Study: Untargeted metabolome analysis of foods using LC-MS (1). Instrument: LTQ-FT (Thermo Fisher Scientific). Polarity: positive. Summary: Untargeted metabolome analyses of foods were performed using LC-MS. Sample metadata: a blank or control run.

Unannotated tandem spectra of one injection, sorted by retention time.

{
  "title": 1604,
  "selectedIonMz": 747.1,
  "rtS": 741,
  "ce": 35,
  "ions": [[345.2, 26], [707.0, 85], [727.4, 100], [743.4, 70]]
}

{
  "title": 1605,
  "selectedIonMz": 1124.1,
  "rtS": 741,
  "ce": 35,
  "ions": [[320.2, 79], [459.5, 100]]
}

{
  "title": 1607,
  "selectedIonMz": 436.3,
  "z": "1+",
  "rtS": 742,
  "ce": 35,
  "ions": [[260.2, 3], [391.0, 100], [391.7, 3], [395.2, 10], [415.1, 3], [419.1, 5], [428.5, 6]]
}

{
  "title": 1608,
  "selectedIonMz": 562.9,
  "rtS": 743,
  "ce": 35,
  "ions": [[503.6, 35], [522.5, 100]]
}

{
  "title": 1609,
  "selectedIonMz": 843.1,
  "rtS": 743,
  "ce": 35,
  "ions": [[632.3, 43], [821.3, 100]]
}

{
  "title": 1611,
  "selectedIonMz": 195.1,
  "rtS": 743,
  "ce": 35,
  "ions": [[94.8, 6], [96.7, 4], [132.9, 12], [138.1, 100], [149.4, 3], [150.1, 2], [165.1, 6], [173.9, 3], [176.8, 9], [195.2, 4]]
}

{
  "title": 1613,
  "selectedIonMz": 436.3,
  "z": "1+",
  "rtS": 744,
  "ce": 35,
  "ions": [[307.1, 6], [333.2, 4], [391.1, 100], [395.4, 7], [412.8, 2]]
}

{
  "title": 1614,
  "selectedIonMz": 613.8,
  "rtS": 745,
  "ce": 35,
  "ions": [[265.2, 30], [382.2, 49], [521.9, 36], [596.2, 100]]
}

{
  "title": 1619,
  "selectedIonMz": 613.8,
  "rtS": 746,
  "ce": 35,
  "ions": [[348.5, 39], [455.5, 23], [464.1, 100], [567.9, 50], [576.0, 81], [596.3, 61]]
}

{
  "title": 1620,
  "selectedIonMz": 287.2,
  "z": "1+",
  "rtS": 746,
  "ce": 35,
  "ions": [[124.8, 16], [150.1, 10], [175.1, 16], [199.1, 53], [225.0, 22], [227.1, 34], [229.2, 18], [246.2, 8], [267.8, 19], [269.1, 100]]
}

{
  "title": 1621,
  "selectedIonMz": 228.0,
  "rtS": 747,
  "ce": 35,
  "ions": [[168.0, 4], [187.0, 100], [199.2, 3], [207.0, 6], [209.3, 3], [210.1, 3], [211.3, 7]]
}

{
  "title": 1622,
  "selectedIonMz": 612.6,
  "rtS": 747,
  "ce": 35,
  "ions": [[406.4, 100], [514.2, 72]]
}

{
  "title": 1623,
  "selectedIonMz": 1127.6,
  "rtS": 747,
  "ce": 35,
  "ions": [[1127.6, 100]]
}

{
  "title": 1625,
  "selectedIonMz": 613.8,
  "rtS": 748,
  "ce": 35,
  "ions": [[265.2, 92], [353.2, 10], [415.3, 64], [473.3, 11], [480.6, 22], [483.1, 13], [557.9, 11], [572.3, 70], [590.2, 20], [593.5, 79], [595.4, 38], [596.4, 50], [602.6, 21], [604.0, 100]]
}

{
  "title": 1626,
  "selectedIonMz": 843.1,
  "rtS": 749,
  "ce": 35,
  "ions": [[763.9, 100], [800.6, 64], [820.5, 55], [825.8, 81], [843.4, 85]]
}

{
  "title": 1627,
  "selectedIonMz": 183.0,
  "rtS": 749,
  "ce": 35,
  "ions": [[141.9, 100]]
}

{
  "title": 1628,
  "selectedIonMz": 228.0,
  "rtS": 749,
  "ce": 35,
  "ions": [[186.9, 100], [210.1, 3]]
}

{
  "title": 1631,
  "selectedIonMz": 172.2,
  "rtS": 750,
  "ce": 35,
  "ions": [[112.1, 7], [112.9, 2], [130.8, 100], [154.0, 10], [155.0, 7]]
}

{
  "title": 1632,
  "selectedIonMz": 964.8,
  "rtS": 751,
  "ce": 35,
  "ions": [[311.0, 38], [361.5, 100], [657.3, 68], [965.1, 38]]
}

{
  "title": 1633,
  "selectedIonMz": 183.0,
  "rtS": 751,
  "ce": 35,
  "ions": [[141.9, 100]]
}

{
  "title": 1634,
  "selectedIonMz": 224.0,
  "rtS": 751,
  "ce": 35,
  "ions": [[180.0, 3], [182.9, 100], [196.1, 7], [200.8, 8], [203.7, 6], [206.0, 8], [207.0, 24], [208.0, 13], [222.0, 2]]
}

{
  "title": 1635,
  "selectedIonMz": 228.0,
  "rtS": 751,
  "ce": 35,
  "ions": [[123.2, 2], [183.1, 4], [187.0, 100], [210.1, 2]]
}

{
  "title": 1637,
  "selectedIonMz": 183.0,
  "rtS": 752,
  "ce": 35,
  "ions": [[141.8, 100], [159.8, 2]]
}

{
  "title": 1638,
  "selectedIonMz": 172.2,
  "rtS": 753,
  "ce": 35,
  "ions": [[75.0, 9], [95.7, 3], [126.0, 9], [129.9, 3], [130.9, 100], [154.1, 11], [155.1, 3], [160.1, 10]]
}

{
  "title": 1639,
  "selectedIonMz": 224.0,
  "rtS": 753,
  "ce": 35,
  "ions": [[140.0, 4], [162.3, 3], [182.9, 100], [195.8, 4], [203.2, 7], [206.2, 4], [207.2, 27]]
}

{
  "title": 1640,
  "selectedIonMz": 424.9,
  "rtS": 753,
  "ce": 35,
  "ions": [[141.1, 17], [169.8, 14], [173.2, 29], [232.9, 17], [241.3, 19], [272.7, 16], [279.3, 17], [337.4, 34], [342.3, 23], [367.8, 34], [378.2, 65], [380.3, 19], [381.4, 16], [383.5, 41], [393.0, 24], [407.6, 45], [409.2, 31], [412.5, 100]]
}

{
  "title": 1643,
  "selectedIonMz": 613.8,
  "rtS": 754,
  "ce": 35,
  "ions": [[223.3, 33], [371.6, 45], [431.9, 27], [479.0, 15], [567.4, 51], [591.4, 100], [595.6, 34], [613.8, 10]]
}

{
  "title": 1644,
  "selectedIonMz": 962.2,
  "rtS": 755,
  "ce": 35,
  "ions": [[912.2, 33], [944.4, 100]]
}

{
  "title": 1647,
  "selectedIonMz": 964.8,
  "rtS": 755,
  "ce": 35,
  "ions": [[519.9, 100]]
}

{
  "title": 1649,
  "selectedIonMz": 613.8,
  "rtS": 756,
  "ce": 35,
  "ions": [[265.3, 100], [594.9, 44]]
}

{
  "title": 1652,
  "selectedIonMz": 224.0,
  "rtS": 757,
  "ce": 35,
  "ions": [[177.1, 18], [182.9, 100], [187.3, 6], [193.1, 14], [201.0, 5], [203.3, 24], [205.5, 4], [206.7, 5], [207.3, 56]]
}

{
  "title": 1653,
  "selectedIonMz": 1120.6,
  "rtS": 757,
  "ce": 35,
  "ions": [[518.2, 17], [718.7, 15], [735.9, 100]]
}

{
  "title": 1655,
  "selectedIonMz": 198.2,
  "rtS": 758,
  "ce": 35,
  "ions": [[79.1, 10], [81.0, 21], [82.9, 61], [92.9, 9], [94.9, 28], [96.2, 13], [97.0, 17], [100.1, 25], [110.7, 19], [114.1, 29], [121.1, 22], [126.0, 17], [138.2, 16], [156.9, 94], [163.1, 8], [175.0, 13], [179.9, 100], [181.9, 10]]
}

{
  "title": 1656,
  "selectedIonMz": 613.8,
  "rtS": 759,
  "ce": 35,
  "ions": [[473.6, 20], [545.9, 16], [556.5, 21], [595.3, 100], [596.2, 64], [613.7, 20]]
}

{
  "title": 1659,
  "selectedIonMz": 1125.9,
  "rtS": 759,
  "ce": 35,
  "ions": [[441.3, 33], [626.0, 26], [1055.2, 100], [1077.5, 58]]
}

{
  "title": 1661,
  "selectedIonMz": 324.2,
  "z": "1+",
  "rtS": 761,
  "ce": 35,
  "ions": [[212.2, 2], [268.2, 100]]
}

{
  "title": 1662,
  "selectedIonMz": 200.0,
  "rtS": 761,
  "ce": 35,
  "ions": [[83.1, 4], [84.0, 3], [113.9, 2], [128.0, 2], [158.9, 100], [181.9, 2]]
}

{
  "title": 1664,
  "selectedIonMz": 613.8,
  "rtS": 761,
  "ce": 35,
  "ions": [[263.0, 24], [265.3, 19], [287.3, 21], [305.4, 10], [327.4, 38], [356.5, 16], [537.1, 35], [588.5, 53], [596.4, 100], [605.3, 51]]
}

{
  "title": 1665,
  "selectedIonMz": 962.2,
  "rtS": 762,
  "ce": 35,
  "ions": [[697.0, 100]]
}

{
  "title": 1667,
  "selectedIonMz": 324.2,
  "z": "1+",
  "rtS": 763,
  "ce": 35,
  "ions": [[268.1, 100]]
}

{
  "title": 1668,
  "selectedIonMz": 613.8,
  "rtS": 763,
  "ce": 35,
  "ions": [[272.3, 100], [413.3, 25], [597.8, 35], [613.6, 62]]
}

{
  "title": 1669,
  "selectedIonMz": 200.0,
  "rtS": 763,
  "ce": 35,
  "ions": [[98.1, 4], [108.1, 2], [154.0, 2], [158.2, 6], [158.9, 100], [181.3, 3], [182.1, 7], [183.1, 3]]
}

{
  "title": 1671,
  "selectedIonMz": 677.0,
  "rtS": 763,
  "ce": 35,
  "ions": [[320.9, 11], [411.1, 100], [532.9, 25], [610.5, 92], [655.3, 28], [659.1, 77]]
}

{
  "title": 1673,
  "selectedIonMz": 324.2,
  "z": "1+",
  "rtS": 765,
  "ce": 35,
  "ions": [[212.1, 4], [268.2, 100]]
}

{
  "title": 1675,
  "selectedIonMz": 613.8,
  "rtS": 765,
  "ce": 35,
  "ions": [[285.3, 86], [349.7, 36], [353.2, 42], [419.5, 60], [577.2, 100]]
}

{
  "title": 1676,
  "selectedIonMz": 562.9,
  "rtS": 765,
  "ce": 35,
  "ions": [[497.1, 100], [516.4, 50], [544.4, 50], [545.7, 69]]
}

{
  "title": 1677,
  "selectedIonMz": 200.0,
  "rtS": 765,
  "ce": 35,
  "ions": [[96.8, 2], [122.0, 2], [140.3, 2], [143.9, 4], [157.8, 4], [158.8, 100], [164.1, 3], [182.9, 2]]
}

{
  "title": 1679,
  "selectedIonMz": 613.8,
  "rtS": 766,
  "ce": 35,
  "ions": [[369.4, 19], [397.1, 78], [455.3, 32], [568.0, 37], [596.1, 100], [597.4, 90]]
}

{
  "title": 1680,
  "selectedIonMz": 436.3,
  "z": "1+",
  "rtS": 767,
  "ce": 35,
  "ions": [[202.3, 3], [260.9, 6], [279.1, 5], [391.1, 100], [394.7, 3], [417.6, 3], [419.3, 10]]
}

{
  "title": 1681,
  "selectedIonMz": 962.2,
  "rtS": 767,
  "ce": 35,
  "ions": [[688.5, 20], [876.3, 11], [887.5, 42], [926.0, 7], [962.5, 100]]
}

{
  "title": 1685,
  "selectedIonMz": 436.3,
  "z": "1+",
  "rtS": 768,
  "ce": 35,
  "ions": [[203.3, 5], [253.0, 4], [313.9, 6], [390.5, 29], [391.2, 100]]
}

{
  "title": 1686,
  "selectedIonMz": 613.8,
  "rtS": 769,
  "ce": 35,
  "ions": [[329.6, 100], [392.4, 63]]
}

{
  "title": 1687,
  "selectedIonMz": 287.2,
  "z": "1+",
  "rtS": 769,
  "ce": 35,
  "ions": [[97.2, 38], [105.6, 24], [159.1, 33], [186.9, 25], [223.3, 82], [241.4, 100], [243.2, 38], [270.3, 24]]
}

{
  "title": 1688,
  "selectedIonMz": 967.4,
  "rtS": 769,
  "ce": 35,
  "ions": [[683.5, 14], [920.6, 17], [922.5, 100], [967.6, 29]]
}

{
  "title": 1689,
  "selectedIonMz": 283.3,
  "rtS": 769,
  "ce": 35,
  "ions": [[89.0, 10], [98.9, 3], [107.0, 3], [109.0, 13], [132.9, 7], [135.0, 13], [149.0, 17], [153.2, 4], [165.0, 8], [177.1, 15], [191.1, 4], [213.3, 3], [236.9, 4], [241.9, 16], [247.3, 54], [261.4, 10], [265.2, 100], [269.0, 8]]
}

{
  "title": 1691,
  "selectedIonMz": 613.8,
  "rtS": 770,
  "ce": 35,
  "ions": [[177.1, 98], [542.6, 75], [568.1, 100], [583.9, 68], [595.9, 83]]
}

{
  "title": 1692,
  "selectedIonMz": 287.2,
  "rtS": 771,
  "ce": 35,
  "ions": [[83.9, 16], [110.6, 36], [126.0, 19], [163.1, 36], [173.2, 68], [176.2, 59], [199.0, 100], [227.2, 20], [229.0, 16], [245.4, 52], [267.9, 42], [269.1, 69]]
}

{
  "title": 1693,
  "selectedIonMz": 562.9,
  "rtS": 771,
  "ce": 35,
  "ions": [[458.6, 42], [465.4, 43], [482.9, 98], [531.2, 100], [560.8, 36]]
}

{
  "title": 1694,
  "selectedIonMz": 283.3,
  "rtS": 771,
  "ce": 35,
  "ions": [[84.8, 4], [88.9, 8], [95.1, 10], [97.0, 6], [109.1, 4], [133.0, 6], [151.2, 4], [163.2, 8], [169.2, 6], [171.2, 5], [176.9, 14], [220.3, 4], [237.1, 6], [239.4, 5], [241.2, 4], [247.3, 29], [255.2, 4], [265.2, 100]]
}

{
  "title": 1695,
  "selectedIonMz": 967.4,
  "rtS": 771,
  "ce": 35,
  "ions": [[277.5, 30], [289.3, 10], [899.5, 100]]
}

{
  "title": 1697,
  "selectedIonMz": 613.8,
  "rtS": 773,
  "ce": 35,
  "ions": [[209.8, 35], [281.5, 100], [399.3, 95], [594.5, 41]]
}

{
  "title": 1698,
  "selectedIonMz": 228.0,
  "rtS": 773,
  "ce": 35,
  "ions": [[187.0, 100], [205.0, 6], [209.9, 4]]
}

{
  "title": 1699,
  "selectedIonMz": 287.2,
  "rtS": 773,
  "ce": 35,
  "ions": [[99.0, 17], [104.9, 13], [159.0, 6], [163.3, 17], [174.8, 37], [189.1, 41], [214.3, 9], [222.8, 52], [225.0, 100], [226.8, 20], [231.1, 48], [233.0, 28], [241.1, 11], [243.2, 26], [247.0, 19], [269.0, 100]]
}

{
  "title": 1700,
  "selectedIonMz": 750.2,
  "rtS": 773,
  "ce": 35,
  "ions": [[704.3, 13], [731.8, 100]]
}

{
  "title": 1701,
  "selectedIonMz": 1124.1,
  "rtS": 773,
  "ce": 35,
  "ions": [[526.7, 31], [972.0, 91], [990.9, 100]]
}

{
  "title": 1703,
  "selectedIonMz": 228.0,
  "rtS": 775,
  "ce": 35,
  "ions": [[118.1, 2], [187.0, 100], [204.6, 3]]
}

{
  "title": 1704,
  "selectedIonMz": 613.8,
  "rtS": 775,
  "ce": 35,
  "ions": [[340.7, 40], [348.0, 22], [369.4, 100], [569.3, 64], [571.2, 31], [573.3, 56], [594.8, 37]]
}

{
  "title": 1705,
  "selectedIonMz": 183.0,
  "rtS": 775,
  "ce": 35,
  "ions": [[141.9, 100], [159.7, 4]]
}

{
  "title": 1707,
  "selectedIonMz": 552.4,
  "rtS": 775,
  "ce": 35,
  "ions": [[258.0, 23], [498.6, 44], [510.9, 100], [524.3, 16], [534.2, 27]]
}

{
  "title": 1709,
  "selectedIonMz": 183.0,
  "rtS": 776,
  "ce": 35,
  "ions": [[141.8, 100]]
}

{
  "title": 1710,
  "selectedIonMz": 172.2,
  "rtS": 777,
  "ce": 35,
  "ions": [[69.1, 2], [126.0, 3], [130.8, 100], [148.9, 3], [151.7, 10], [153.8, 9], [155.0, 5]]
}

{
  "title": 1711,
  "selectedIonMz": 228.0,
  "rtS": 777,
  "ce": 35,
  "ions": [[109.2, 2], [185.2, 3], [186.9, 100], [191.2, 3], [207.2, 3], [210.2, 4]]
}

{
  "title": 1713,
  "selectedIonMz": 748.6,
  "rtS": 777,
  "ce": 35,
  "ions": [[701.1, 71], [706.2, 100]]
}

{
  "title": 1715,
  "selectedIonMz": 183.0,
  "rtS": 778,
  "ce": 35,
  "ions": [[141.9, 100], [159.7, 4]]
}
